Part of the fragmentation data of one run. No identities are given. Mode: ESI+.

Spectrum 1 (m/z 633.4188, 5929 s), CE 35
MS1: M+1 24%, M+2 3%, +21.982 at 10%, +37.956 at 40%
<mzs>615.5654 597.7047 614.6703 493.4336 355.2406 473.2404 387.1185 601.2225 533.3641 421.3768 605.1190 275.2345 609.7468 451.6817</mzs>
<intensities>100 20 15 15 10 10 9 8 8 8 7 7 7 6</intensities>

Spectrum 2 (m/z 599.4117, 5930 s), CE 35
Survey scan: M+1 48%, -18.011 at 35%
<mzs>583.6303 582.7834 584.4143 418.3844 378.4152 415.3602 377.3093 500.6108 542.6504 366.3220 565.6495 325.2338 379.4418 543.6235</mzs>
<intensities>100 89 51 29 23 18 17 16 14 12 11 10 10 10</intensities>

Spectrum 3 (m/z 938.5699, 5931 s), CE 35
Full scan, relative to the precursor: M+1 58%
<mzs>903.8882 903.0359 921.2537 781.4514 904.7111 857.9317 773.4727 603.5291 866.5333 733.4287 537.2314 892.2825 670.4572 854.6306</mzs>
<intensities>100 69 16 14 13 10 9 8 8 8 7 7 7 7</intensities>

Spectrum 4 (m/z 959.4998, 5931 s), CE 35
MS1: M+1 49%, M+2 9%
<mzs>795.4747 527.3532 471.2855 940.7175 882.3864 941.7708 881.7319 702.6244</mzs>
<intensities>100 22 22 5 4 2 2 2</intensities>

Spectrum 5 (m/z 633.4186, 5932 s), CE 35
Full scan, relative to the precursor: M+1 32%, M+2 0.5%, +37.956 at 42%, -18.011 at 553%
<mzs>615.7013 598.0793 615.0068 603.7640 616.5074 613.7585 459.5097 399.4744 503.4466 325.2611 497.0521 451.2990 417.4284 509.5294</mzs>
<intensities>100 12 11 11 10 8 6 6 6 6 6 6 5 5</intensities>

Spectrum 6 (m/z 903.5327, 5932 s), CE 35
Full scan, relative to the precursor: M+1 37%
<mzs>471.4105 575.5150 885.4733 557.6694 703.6215 665.2296 635.5814 453.4169 742.0180 659.6269 884.4545 739.8063 625.2598 493.2703</mzs>
<intensities>100 72 35 26 20 13 12 11 10 10 10 9 8 7</intensities>

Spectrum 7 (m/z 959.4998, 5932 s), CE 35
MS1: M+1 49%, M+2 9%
<mzs>795.4778 796.5825 471.3181 527.3314 528.3137 472.3837 941.4839</mzs>
<intensities>100 31 25 25 3 3 2</intensities>

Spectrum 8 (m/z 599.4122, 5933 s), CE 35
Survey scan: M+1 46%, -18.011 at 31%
<mzs>582.5070 581.5433 583.4352 377.4092 542.4963 431.4399 541.5903 432.3657 378.4386 564.4628 417.4073 499.5690 557.6570 365.2126</mzs>
<intensities>100 78 74 52 45 38 36 33 30 30 28 24 24 23</intensities>

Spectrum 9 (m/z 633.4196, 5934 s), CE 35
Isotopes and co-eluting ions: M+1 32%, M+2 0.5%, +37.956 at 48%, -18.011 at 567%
<mzs>615.4009 597.4061 538.5234 480.1092 529.4239 616.5737 505.0499 327.7209 385.3643 443.1838 479.4252 337.1599 358.0789 447.4330</mzs>
<intensities>100 15 9 9 8 8 7 7 7 7 7 6 6 6</intensities>

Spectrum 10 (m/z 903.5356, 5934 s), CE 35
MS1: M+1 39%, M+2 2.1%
<mzs>471.4804 575.5454 721.7215 557.5215 857.8383 885.0993 539.4310 703.5874 885.8776 453.3021 536.2958 691.5167 816.4158 455.4003</mzs>
<intensities>100 66 28 25 15 14 13 11 9 9 7 6 5 5</intensities>

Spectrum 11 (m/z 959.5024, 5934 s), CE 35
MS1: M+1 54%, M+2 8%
<mzs>795.4825 796.5247 527.3049 471.3239 528.3210 941.7695 472.3846</mzs>
<intensities>100 38 32 26 11 4 2</intensities>

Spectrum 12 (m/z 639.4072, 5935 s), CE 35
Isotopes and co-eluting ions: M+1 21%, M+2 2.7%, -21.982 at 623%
<mzs>581.4569 621.4995 563.4419 547.4899 533.4904 515.4924 603.5682 389.3046 457.4880 475.5015 620.8924 489.4122 406.9327 529.5389</mzs>
<intensities>100 72 39 30 17 6 6 5 5 5 4 3 3 3</intensities>

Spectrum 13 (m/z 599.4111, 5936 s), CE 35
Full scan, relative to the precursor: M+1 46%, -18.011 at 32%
<mzs>581.4724 377.4102 431.4211 541.5381 417.4305 563.4528 233.2799 557.5640 459.5485 209.1876 391.3588 299.2916 507.4432 273.2289</mzs>
<intensities>100 45 43 29 26 24 18 17 15 15 13 12 12 12</intensities>

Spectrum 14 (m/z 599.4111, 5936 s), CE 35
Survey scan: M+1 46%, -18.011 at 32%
<mzs>582.4765 583.3669 581.5175 542.4554 377.3714 378.3294 417.3511 541.5668 432.4838 431.4323 499.5296 365.3829 418.4607 564.6581</mzs>
<intensities>100 98 79 56 46 39 37 35 34 30 29 27 27 25</intensities>

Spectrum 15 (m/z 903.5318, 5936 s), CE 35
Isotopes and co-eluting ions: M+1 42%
<mzs>471.4016 575.5797 885.4941 721.5602 635.2890 739.2675 557.5809 816.0392 350.9474 843.8145 619.6570 867.5715 571.3145 453.3940</mzs>
<intensities>100 79 22 15 13 11 11 8 6 6 5 5 5 5</intensities>

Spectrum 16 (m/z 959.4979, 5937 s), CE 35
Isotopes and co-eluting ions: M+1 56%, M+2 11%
<mzs>795.4896 796.5204 527.3076 471.3303 528.2769 472.1638</mzs>
<intensities>100 46 28 21 6 5</intensities>

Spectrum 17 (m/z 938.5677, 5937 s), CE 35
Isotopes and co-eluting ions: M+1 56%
<mzs>904.7070 480.5570 904.0217 610.5095 545.6022 835.9484 905.8775 630.3901 519.0657 825.6609 529.0469 611.5706 806.5275 649.6266</mzs>
<intensities>100 81 62 43 38 36 34 30 29 28 26 23 21 21</intensities>

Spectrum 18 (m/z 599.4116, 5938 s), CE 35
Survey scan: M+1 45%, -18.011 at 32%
<mzs>581.4050 377.3477 431.4473 541.4571 417.3954 459.4526 563.5928 209.1772 365.3422 221.2153 507.5015 557.5597 233.2234 499.4221</mzs>
<intensities>100 40 34 31 22 14 14 14 13 13 12 12 12 11</intensities>

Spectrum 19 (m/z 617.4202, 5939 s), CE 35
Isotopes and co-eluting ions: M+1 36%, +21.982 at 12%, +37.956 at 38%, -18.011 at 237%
<mzs>599.5208 598.5161 558.4482 559.6187 275.2739 581.5485 262.2123 557.6099 492.7244 238.1020 288.2887 473.4088 196.0652 507.1765</mzs>
<intensities>100 38 35 19 11 8 7 7 6 6 5 5 5 4</intensities>

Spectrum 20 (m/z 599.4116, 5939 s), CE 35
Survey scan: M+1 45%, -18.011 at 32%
<mzs>582.6310 581.5396 541.3578 583.4911 542.5568 377.3516 417.3998 557.5684 431.3044 558.5435 563.5472 233.2365 432.3500 209.2044</mzs>
<intensities>100 97 71 57 41 40 28 27 24 23 22 19 19 17</intensities>

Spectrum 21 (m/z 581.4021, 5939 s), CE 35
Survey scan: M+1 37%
<mzs>563.4324 413.3368 395.4155 523.4625 481.5435 505.4455 539.5046 299.2912 247.1249 411.4816 311.3212 489.4984 425.3193 545.5372</mzs>
<intensities>100 31 15 15 13 11 8 7 7 7 7 6 6 6</intensities>

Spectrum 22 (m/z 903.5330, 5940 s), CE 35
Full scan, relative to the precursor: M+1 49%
<mzs>471.3915 472.3683 575.6627 557.5723 886.5980 648.4457 576.6693 722.6683 635.3521 636.5920 601.6838 703.4943 516.3146 454.4640</mzs>
<intensities>100 71 44 42 21 20 15 14 12 11 10 10 9 9</intensities>

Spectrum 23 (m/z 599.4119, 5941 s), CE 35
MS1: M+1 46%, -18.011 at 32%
<mzs>581.6368 377.3893 541.5746 431.4362 581.0339 417.4125 563.4879 233.2467 557.6049 459.3621 499.5450 209.1936 365.3348 221.1958</mzs>
<intensities>100 56 41 37 34 27 25 24 22 20 19 18 16 15</intensities>

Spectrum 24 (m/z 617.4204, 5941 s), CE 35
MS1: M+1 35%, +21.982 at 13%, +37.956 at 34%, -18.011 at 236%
<mzs>599.5428 559.5396 598.5002 558.4700 411.1016 497.5867 515.4592 600.5532 431.4977 506.2651 366.7989 365.3643 406.9019 353.2410</mzs>
<intensities>100 35 31 22 9 8 7 7 7 6 5 5 5 5</intensities>

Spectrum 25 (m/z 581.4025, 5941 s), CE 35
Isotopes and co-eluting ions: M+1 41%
<mzs>563.4571 413.3306 523.6085 539.4797 395.4865 481.4416 505.5183 275.2191 373.3713 209.1953 273.2063 247.2164 383.4420 545.4035</mzs>
<intensities>100 22 15 12 12 12 11 10 7 6 6 6 6 6</intensities>

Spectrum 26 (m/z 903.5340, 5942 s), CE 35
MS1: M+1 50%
<mzs>471.4366 575.5928 472.4232 576.5277 557.4666 635.4804 703.4985 886.8478 885.4847 617.4547 740.7109 379.2586 614.8262 862.8417</mzs>
<intensities>100 68 33 29 27 18 15 13 9 9 8 7 7 6</intensities>

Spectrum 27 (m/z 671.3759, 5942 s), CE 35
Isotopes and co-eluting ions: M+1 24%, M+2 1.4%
<mzs>613.4932 565.3383 579.4285 507.4026 473.3038 555.4466 653.6078 521.2728</mzs>
<intensities>100 30 19 8 7 5 5 4</intensities>

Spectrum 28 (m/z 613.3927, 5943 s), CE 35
<mzs>597.4376 557.5172 429.4543 261.2068 389.3250 363.2753 299.2823 221.1593 377.4337 311.3076 447.3908 351.2427 539.5279 247.2461</mzs>
<intensities>100 23 22 6 6 5 5 4 4 4 4 4 3 3</intensities>

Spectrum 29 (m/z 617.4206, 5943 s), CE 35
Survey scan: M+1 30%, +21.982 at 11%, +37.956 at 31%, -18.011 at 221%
<mzs>599.5660 559.5044 558.5184 598.5067 557.5719 581.3450 433.2233 515.2990 223.2107 306.0752 187.1703 541.5920 251.0677 335.1913</mzs>
<intensities>100 50 39 38 12 7 7 7 6 6 6 6 5 5</intensities>

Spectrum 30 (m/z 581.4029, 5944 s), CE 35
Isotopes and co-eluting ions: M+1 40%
<mzs>563.4090 413.4114 523.4546 539.5073 505.5054 395.3952 481.5121 311.1939 373.4250 221.0998 521.5518 411.3559 209.1644 223.1783</mzs>
<intensities>100 30 18 16 14 12 12 9 8 7 7 7 7 6</intensities>

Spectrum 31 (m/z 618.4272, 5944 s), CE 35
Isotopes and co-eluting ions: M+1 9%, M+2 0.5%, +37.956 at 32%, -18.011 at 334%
<mzs>600.5200 559.4706 599.4549 430.4960 316.7330 560.7396 581.7485 201.1821 525.4636 347.1060 254.9973 390.2615 335.3029 423.5201</mzs>
<intensities>100 81 48 46 30 30 26 22 21 20 19 18 17 16</intensities>

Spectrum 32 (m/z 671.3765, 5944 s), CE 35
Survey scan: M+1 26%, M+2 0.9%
<mzs>613.4254 565.4144 579.4284 507.2910 521.3926 473.3788 555.5062 653.5080</mzs>
<intensities>100 33 22 12 5 5 5 3</intensities>

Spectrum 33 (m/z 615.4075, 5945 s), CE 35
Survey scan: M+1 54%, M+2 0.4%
<mzs>597.4462 429.3423 557.4440 261.1684 377.4033 539.4579 299.2466 389.3069 497.5440 247.2234 579.4646 311.2823 221.1890 445.4190</mzs>
<intensities>100 22 20 7 5 5 4 4 4 4 4 3 3 3</intensities>

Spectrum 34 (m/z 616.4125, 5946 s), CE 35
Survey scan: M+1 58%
<mzs>598.5554 597.4315 558.5416 557.4363 429.4214 430.4369 365.3870 364.3284 261.2419 377.3592 363.2279 209.2191 221.2269 389.3067</mzs>
<intensities>100 77 55 55 26 20 8 8 7 7 6 6 5 5</intensities>

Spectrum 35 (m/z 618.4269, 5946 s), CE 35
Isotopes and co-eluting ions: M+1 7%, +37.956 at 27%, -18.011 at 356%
<mzs>600.4390 599.4996 560.5603 447.4564 366.4527 590.3502 559.5734 588.5595 381.1562 558.5106 365.3840 421.2543 587.4100 474.4627</mzs>
<intensities>100 53 18 16 14 12 11 10 10 9 8 8 8 8</intensities>

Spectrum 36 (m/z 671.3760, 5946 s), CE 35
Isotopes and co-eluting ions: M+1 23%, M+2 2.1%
<mzs>613.4447 565.3407 579.4446 507.3181 555.4139 473.3692 521.3792 653.4886</mzs>
<intensities>100 37 15 12 8 6 5 5</intensities>

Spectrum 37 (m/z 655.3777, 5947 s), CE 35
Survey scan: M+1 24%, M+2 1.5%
<mzs>597.5192 549.4799 563.4224 539.3679 491.3542 637.4227 505.4142 457.4137 399.4085 636.6541</mzs>
<intensities>100 29 15 12 11 5 5 3 2 2</intensities>

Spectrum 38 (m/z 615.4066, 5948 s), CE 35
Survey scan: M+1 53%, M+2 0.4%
<mzs>597.5807 598.6083 557.4814 558.4294 429.4158 430.4280 377.4169 365.3218 364.3293 556.7771 447.3980 299.1411 389.3920 209.1597</mzs>
<intensities>100 96 90 83 28 20 12 12 11 9 9 9 7 7</intensities>

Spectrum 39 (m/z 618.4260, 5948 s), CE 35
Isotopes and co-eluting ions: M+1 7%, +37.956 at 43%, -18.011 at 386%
<mzs>600.5787 599.7421 559.3210 431.1157 602.5419 392.3655 556.6224 432.6506 558.3051 475.4898 305.9989 572.7291 391.2161 582.4424</mzs>
<intensities>100 94 51 36 23 22 19 16 15 14 14 13 13 12</intensities>

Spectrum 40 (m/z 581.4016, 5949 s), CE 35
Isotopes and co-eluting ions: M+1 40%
<mzs>563.4691 564.5471 413.4712 395.2631 523.5209 481.4879 539.3743 299.3036 269.2277 414.4508 524.5889 209.1863 275.3224 195.1456</mzs>
<intensities>100 49 37 16 15 14 14 10 9 9 9 8 8 8</intensities>

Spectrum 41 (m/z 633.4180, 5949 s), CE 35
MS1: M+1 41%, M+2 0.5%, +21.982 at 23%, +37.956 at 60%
<mzs>616.6448 573.4639 351.3365 615.3108 235.2276 512.2983 225.0802 267.1803 364.3354 571.7456 476.3244 544.8918 597.7192 564.2169</mzs>
<intensities>100 37 29 27 26 24 21 20 17 17 17 17 17 17</intensities>

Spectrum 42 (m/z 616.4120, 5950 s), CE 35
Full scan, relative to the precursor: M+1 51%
<mzs>598.5505 597.5063 558.4678 557.4229 429.3441 430.4121 261.1255 247.2807 364.3075 209.0984 273.2013 377.3679 221.1321 445.4654</mzs>
<intensities>100 75 67 57 27 11 9 7 7 7 6 6 5 5</intensities>

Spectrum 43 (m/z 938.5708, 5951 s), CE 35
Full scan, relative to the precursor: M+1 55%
<mzs>417.2180 903.2872 919.9261 683.1536 628.3613 721.7342 557.7734 885.5984 431.1740 762.6387 418.3451 827.5641 571.6027 685.4820</mzs>
<intensities>100 92 86 47 33 31 31 27 25 25 23 22 18 18</intensities>

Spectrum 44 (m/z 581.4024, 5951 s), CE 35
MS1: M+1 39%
<mzs>563.4592 413.4036 564.5651 523.4947 505.3604 395.3171 481.5322 539.5084 247.2375 299.2104 414.4375 311.2805 441.4103 269.1542</mzs>
<intensities>100 39 39 16 14 12 10 10 9 9 9 9 8 8</intensities>

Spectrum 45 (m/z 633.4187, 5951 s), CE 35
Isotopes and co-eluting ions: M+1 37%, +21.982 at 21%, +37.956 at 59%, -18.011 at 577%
<mzs>615.7010 616.6238 615.0011 235.0955 339.3561 592.3968 382.2676 618.1703 517.4612 532.5284 574.6215 423.2042 598.8792 378.6759</mzs>
<intensities>100 89 39 30 30 29 26 26 26 25 24 24 24 23</intensities>

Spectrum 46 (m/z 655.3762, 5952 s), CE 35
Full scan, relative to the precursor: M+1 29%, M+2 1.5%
<mzs>597.4393 549.4293 563.4236 539.4893 491.4834 637.4940 505.3528 457.4808 636.7138</mzs>
<intensities>100 27 18 10 10 7 4 3 3</intensities>

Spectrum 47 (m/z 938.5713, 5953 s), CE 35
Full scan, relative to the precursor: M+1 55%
<mzs>903.2933 920.1424 837.4016 417.4319 883.6496 656.8150 435.3483 659.6131 759.6879 431.2349 826.2227 581.4582 469.3275 904.0416</mzs>
<intensities>100 40 29 28 27 25 22 22 21 19 19 19 17 16</intensities>

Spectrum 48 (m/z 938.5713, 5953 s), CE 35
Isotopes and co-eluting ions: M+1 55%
<mzs>903.2833 904.4227 418.1688 921.6122 659.9289 575.7717 775.6686 685.8068 787.6255 436.2280 764.6396 885.6664 861.4814 923.6671</mzs>
<intensities>100 22 6 5 5 4 4 4 4 3 3 3 3 2</intensities>

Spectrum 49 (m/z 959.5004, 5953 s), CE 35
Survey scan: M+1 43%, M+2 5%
<mzs>795.5330 527.3442 471.2493 914.2036 940.5383 941.3135</mzs>
<intensities>100 17 8 3 3 3</intensities>

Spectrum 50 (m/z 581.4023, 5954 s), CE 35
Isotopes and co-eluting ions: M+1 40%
<mzs>563.4519 564.4600 413.4194 523.4768 311.2467 539.6326 395.3103 247.1781 505.4784 481.4876 412.7698 299.2912 209.2046 482.4554</mzs>
<intensities>100 49 25 18 14 13 13 13 13 12 10 9 8 8</intensities>

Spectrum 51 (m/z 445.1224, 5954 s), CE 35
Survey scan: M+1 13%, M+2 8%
<mzs>429.1369 427.4485 341.1310 426.3429 191.0178 276.8629 388.7564 195.2056 193.9725 416.2575 244.0547 165.0381</mzs>
<intensities>100 17 13 5 4 4 3 3 3 2 2 2</intensities>

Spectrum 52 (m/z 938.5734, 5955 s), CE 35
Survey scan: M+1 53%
<mzs>903.5660 417.2478 430.8510 840.2388 474.5159 893.5167 764.4284 582.2651 657.8265 749.8634 615.6295 853.8116 447.2605 669.5176</mzs>
<intensities>100 79 45 42 33 30 29 29 22 22 22 19 19 19</intensities>

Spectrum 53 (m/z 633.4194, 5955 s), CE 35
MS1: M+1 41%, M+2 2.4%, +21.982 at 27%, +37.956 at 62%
<mzs>615.4387 624.0731 614.7910 611.0695 433.4958 395.1057 575.3015 399.3292 557.7645 538.7817 556.1487 515.1977 400.8875 541.5486</mzs>
<intensities>100 38 26 20 14 13 10 9 9 9 8 8 8 8</intensities>

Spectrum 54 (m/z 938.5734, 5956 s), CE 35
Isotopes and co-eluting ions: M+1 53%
<mzs>921.8012 903.4046 885.7336 886.3683 904.6689 772.6348 722.5387 613.4520 920.6978 896.2358 635.2728 418.3334 416.7329 431.0827</mzs>
<intensities>100 95 51 33 32 23 23 20 20 19 19 17 16 15</intensities>

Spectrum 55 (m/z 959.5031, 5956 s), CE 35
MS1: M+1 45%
<mzs>795.5292 471.3201 527.5023 941.0259 941.9114 511.2747 536.4352 579.6674 469.3712 682.4545</mzs>
<intensities>100 10 7 5 3 2 2 2 2 2</intensities>

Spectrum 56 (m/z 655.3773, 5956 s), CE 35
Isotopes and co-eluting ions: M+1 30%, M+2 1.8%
<mzs>597.5364 549.4483 563.4761 539.5037 491.3619 637.6482 505.4605 457.3556 636.8106 433.4250</mzs>
<intensities>100 29 20 12 10 6 6 4 3 2</intensities>

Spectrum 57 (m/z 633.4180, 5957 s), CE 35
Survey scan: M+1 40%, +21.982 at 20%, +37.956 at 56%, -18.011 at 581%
<mzs>615.5478 587.1620 259.2707 377.3926 603.6672 461.3749 379.2708 427.2845 545.5490 533.3303 389.1959 480.4468 431.2049 487.7064</mzs>
<intensities>100 17 15 13 11 11 11 11 11 9 9 9 9 9</intensities>

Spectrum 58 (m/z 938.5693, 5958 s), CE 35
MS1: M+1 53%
<mzs>903.2959 921.6165 904.4480 703.3231 921.0103 740.3939 880.1561 721.6194 413.7556 769.5792 881.6509 741.4373 739.6619 395.4672</mzs>
<intensities>100 34 25 13 12 12 11 11 10 9 9 9 8 8</intensities>

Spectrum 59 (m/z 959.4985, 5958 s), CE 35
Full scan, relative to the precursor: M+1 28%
<mzs>795.5233 527.2113 940.9163 471.3444 671.5379 790.8408 775.4642 329.1540 580.7578 870.8005</mzs>
<intensities>100 11 6 6 3 3 3 2 2 2</intensities>

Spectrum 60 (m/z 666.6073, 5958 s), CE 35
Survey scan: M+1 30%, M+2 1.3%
<mzs>610.6431 578.9073 289.0578 599.3820 649.6582 554.4589 638.5058 456.4036 608.9786 622.5631 460.2321 365.1097 534.4655 516.5637</mzs>
<intensities>100 67 59 48 41 41 34 27 25 25 24 23 23 21</intensities>

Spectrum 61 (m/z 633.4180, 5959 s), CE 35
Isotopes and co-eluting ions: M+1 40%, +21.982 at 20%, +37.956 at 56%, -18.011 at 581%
<mzs>616.5696 598.2823 588.0233 438.2156 588.7229 562.5371 395.4565 566.5038 313.2504 522.4625 547.6436 225.8815 498.5185 617.8580</mzs>
<intensities>100 17 16 13 12 12 12 12 10 10 10 9 8 8</intensities>

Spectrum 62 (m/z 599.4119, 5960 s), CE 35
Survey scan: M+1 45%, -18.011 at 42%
<mzs>581.4285 582.4711 377.1469 541.6040 431.2607 542.5669 417.3994 365.3287 500.4936 499.5414 558.4750 311.2780 418.5001 557.4246</mzs>
<intensities>100 98 55 40 31 24 20 16 16 16 15 14 14 12</intensities>

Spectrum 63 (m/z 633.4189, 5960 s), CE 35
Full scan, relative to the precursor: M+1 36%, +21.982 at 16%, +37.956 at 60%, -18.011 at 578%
<mzs>615.7008 614.7849 378.8113 541.5608 528.3629 274.2185 446.4627 616.9591 293.0931 491.7039 571.5079 562.2151 594.7730 554.1953</mzs>
<intensities>100 51 16 16 15 12 11 10 10 9 9 9 9 8</intensities>

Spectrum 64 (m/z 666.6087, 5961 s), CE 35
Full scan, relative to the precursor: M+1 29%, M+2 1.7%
<mzs>648.6708 610.2828 649.7393 634.3334 599.6998 554.7540 592.4775 581.5834 421.2377 471.3086 614.3644 650.5365 565.4003 524.4487</mzs>
<intensities>100 95 41 37 29 23 22 21 21 20 20 20 19 18</intensities>

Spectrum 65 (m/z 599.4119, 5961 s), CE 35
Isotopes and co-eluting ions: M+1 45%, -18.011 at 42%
<mzs>583.5245 582.4802 543.7349 558.4797 432.1817 565.5645 393.4054 584.4282 371.7637 221.2021 341.2603 501.4611 418.4421 377.9424</mzs>
<intensities>100 27 25 15 12 12 12 9 9 9 7 7 7 7</intensities>

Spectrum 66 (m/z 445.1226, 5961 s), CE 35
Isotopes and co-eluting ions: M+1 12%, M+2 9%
<mzs>429.1419 341.0332 427.3074 190.9809 359.1649 192.0637 381.3618 277.2261 356.1556 364.6857</mzs>
<intensities>100 16 11 4 3 3 2 2 2 2</intensities>

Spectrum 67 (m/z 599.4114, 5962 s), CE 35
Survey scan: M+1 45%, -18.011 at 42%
<mzs>581.4072 377.3669 431.4108 563.4379 541.5390 417.3453 459.4651 273.2556 233.2444 557.5552 299.2639 413.4763 209.0820 365.4218</mzs>
<intensities>100 23 21 19 17 14 10 10 10 9 9 9 9 9</intensities>

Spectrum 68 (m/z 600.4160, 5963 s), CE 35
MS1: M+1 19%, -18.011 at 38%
<mzs>582.4976 581.4934 541.4861 542.4966 377.3034 564.5088 431.4269 417.3555 233.1340 378.3559 432.2468 558.6160 418.3061 583.3972</mzs>
<intensities>100 60 34 27 23 18 18 15 14 13 12 12 11 11</intensities>

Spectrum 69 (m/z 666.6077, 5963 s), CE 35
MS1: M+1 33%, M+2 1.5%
<mzs>648.4695 610.5853 516.9345 613.2740 630.4266 287.3203 312.1165 553.5873 277.9291 649.2523 313.2629 524.4108 571.0847 633.3661</mzs>
<intensities>100 39 37 29 29 23 23 21 20 20 19 19 17 17</intensities>

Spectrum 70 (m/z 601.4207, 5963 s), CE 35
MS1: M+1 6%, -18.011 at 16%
<mzs>583.5634 582.6999 366.4051 432.4260 378.4680 418.2679 565.5369 543.4686 221.2758 311.2770 555.3776 433.4827 249.1332 222.2267</mzs>
<intensities>100 56 20 19 18 10 10 10 9 8 7 7 7 7</intensities>

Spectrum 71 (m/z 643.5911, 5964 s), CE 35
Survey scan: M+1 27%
<mzs>625.3415 596.8829 585.8316 607.6013 497.7795 403.3400 597.5247 536.4377 530.3665 615.3299 611.4899 514.7551 334.4101 584.5531</mzs>
<intensities>100 16 14 11 11 10 10 10 9 9 9 9 8 8</intensities>

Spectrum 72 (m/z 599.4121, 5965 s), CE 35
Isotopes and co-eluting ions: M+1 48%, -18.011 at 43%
<mzs>581.5356 377.3329 541.5436 431.3783 563.4246 417.4222 209.1067 557.5485 459.4779 365.3713 233.1751 221.1216 299.2794 499.4561</mzs>
<intensities>100 23 18 17 16 14 13 11 10 9 8 8 8 8</intensities>

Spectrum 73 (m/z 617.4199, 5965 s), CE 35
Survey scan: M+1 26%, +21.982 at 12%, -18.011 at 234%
<mzs>599.5041 598.4827 559.5876 558.4344 430.3455 581.4366 557.3419 431.4575 336.4023 529.0114 309.2844 391.3307 312.3463 461.2202</mzs>
<intensities>100 43 40 38 20 9 9 9 8 7 7 6 6 5</intensities>

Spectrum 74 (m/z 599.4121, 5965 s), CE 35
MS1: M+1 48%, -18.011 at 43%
<mzs>582.5613 581.6174 541.5556 542.5593 377.3607 418.3922 432.3503 557.5124 558.5765 365.3224 391.4301 459.3252 431.3989 366.3320</mzs>
<intensities>100 55 31 25 25 16 14 14 13 13 12 11 11 11</intensities>

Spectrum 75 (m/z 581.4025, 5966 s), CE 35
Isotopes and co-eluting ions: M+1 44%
<mzs>563.4579 413.3991 505.4534 481.5233 523.5258 395.4769 311.2739 539.4423 299.2803 269.2675 247.2170 373.2902 545.5233 479.4193</mzs>
<intensities>100 27 14 14 14 14 12 8 7 7 7 6 6 5</intensities>

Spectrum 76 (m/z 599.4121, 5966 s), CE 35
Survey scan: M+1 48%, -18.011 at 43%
<mzs>583.5342 582.5225 377.2899 565.4937 543.5229 458.4391 378.4628 433.5100 381.3602 336.3080 419.1068 399.0999 557.2664 435.4988</mzs>
<intensities>100 43 21 12 10 10 9 8 8 7 7 7 6 6</intensities>

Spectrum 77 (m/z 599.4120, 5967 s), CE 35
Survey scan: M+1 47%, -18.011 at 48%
<mzs>581.4200 377.3129 431.5112 541.5145 563.4273 417.4177 365.3272 557.5136 299.3017 221.1840 499.4724 459.4357 209.1703 233.2541</mzs>
<intensities>100 27 22 20 18 12 10 9 9 9 9 9 8 8</intensities>

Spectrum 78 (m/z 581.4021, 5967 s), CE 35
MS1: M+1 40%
<mzs>563.4265 413.4134 523.4441 505.3519 311.2752 539.4667 481.4784 269.2367 395.4020 373.3884 247.1845 299.3427 545.4888 273.3045</mzs>
<intensities>100 32 19 15 13 11 11 10 9 8 8 8 7 6</intensities>

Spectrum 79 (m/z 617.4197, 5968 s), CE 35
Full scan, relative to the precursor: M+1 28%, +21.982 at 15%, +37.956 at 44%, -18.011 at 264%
<mzs>599.5926 598.4960 558.5135 559.4781 430.4465 391.2936 306.7119 581.6372 364.8666 371.1924 446.3756 387.4045 352.3509 431.3494</mzs>
<intensities>100 36 18 16 7 6 6 6 4 4 4 4 4 4</intensities>

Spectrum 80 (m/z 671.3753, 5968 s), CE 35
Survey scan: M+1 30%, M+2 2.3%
<mzs>613.4011 565.3482 579.4399 507.3916 473.2441 521.4288 555.4252 653.5666</mzs>
<intensities>100 35 20 8 7 7 6 6</intensities>

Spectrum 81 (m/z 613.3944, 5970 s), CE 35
<mzs>597.4484 429.3818 557.5125 221.1857 261.3058 247.2639 285.3151 389.3671 539.5165 509.4791 363.3323 447.3787 377.3911 299.3171</mzs>
<intensities>100 20 19 5 5 5 4 4 4 4 4 4 4 3</intensities>

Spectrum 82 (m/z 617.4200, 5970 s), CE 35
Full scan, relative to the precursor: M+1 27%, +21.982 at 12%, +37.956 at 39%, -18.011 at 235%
<mzs>599.5930 598.5846 558.4804 559.4549 431.4415 557.3053 299.3356 430.3936 440.2669 529.7150 447.1545 213.0763 309.2794 525.3661</mzs>
<intensities>100 43 39 17 14 8 5 5 4 4 4 4 4 3</intensities>

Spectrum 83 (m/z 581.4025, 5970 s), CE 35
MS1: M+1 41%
<mzs>563.4055 413.4024 299.2904 505.4726 395.3632 523.6139 539.5607 311.3511 481.4141 269.2157 373.2781 247.1832 439.4888 221.1247</mzs>
<intensities>100 28 11 11 11 11 10 10 9 8 7 6 6 6</intensities>

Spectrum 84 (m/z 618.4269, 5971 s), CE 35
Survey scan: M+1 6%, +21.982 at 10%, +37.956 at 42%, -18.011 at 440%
<mzs>600.5629 599.5444 601.4153 559.4634 560.4653 572.2645 430.4781 320.2387 221.1942 341.3657 538.4838 361.1329 525.5426 247.2847</mzs>
<intensities>100 54 24 19 14 13 12 8 7 7 7 7 6 6</intensities>

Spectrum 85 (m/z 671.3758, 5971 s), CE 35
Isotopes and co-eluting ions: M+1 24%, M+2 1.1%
<mzs>613.4123 565.3760 579.3392 507.4047 555.3781 473.3556 521.4833 653.5634</mzs>
<intensities>100 45 23 14 7 7 5 3</intensities>

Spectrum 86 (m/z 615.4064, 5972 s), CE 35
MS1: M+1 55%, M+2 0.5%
<mzs>597.4649 429.3907 557.5339 261.2766 539.5777 389.4201 377.4362 447.3998 247.2891 221.0458 445.4669 299.2537 579.4821 311.2844</mzs>
<intensities>100 21 19 6 5 4 4 4 4 4 3 3 3 3</intensities>

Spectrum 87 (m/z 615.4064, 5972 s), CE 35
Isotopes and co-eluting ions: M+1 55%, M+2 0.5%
<mzs>598.5206 597.4842 557.4397 558.4814 429.4427 430.4949 261.1756 389.4798 247.1956 325.2292 221.2142 587.5044 378.3673 448.4211</mzs>
<intensities>100 51 42 37 16 12 6 6 6 5 4 4 4 4</intensities>

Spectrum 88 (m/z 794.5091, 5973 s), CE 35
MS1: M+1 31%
<mzs>597.5284 775.9296 759.4615 758.5688 594.3082 618.2369 733.0095 426.4456 727.5029 658.1978 773.5098 719.8354 433.2571 450.6870</mzs>
<intensities>100 53 38 15 13 13 9 8 8 8 8 7 7 7</intensities>

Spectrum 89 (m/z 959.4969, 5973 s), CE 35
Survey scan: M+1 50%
<mzs>795.5150 796.5313 527.2863 471.3361 528.3119 472.3378 941.1158</mzs>
<intensities>100 50 27 21 8 3 2</intensities>

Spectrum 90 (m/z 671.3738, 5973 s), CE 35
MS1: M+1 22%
<mzs>613.3954 565.4525 579.4478 507.4347 473.3298 555.3627 521.4470 653.6628 652.9173</mzs>
<intensities>100 36 19 10 7 6 5 4 2</intensities>

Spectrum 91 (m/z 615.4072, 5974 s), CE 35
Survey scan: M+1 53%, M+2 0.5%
<mzs>597.4293 429.3427 557.5102 261.1479 377.3489 389.3773 247.1809 447.3011 579.4728 285.2304 221.2367 497.4996 539.5461 299.2883</mzs>
<intensities>100 20 15 5 5 5 4 4 4 4 4 3 3 3</intensities>

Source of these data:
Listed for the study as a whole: Petroselinum crispum, blank sample
Mass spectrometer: LTQ-FT (Thermo Fisher Scientific)
This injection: treatment: cultivation shelf grown, 15N labeled; tissue: shoot; cultivar: Paramount; organism: Petroselinum crispum
Dataset: LC-MS analysis of parsley
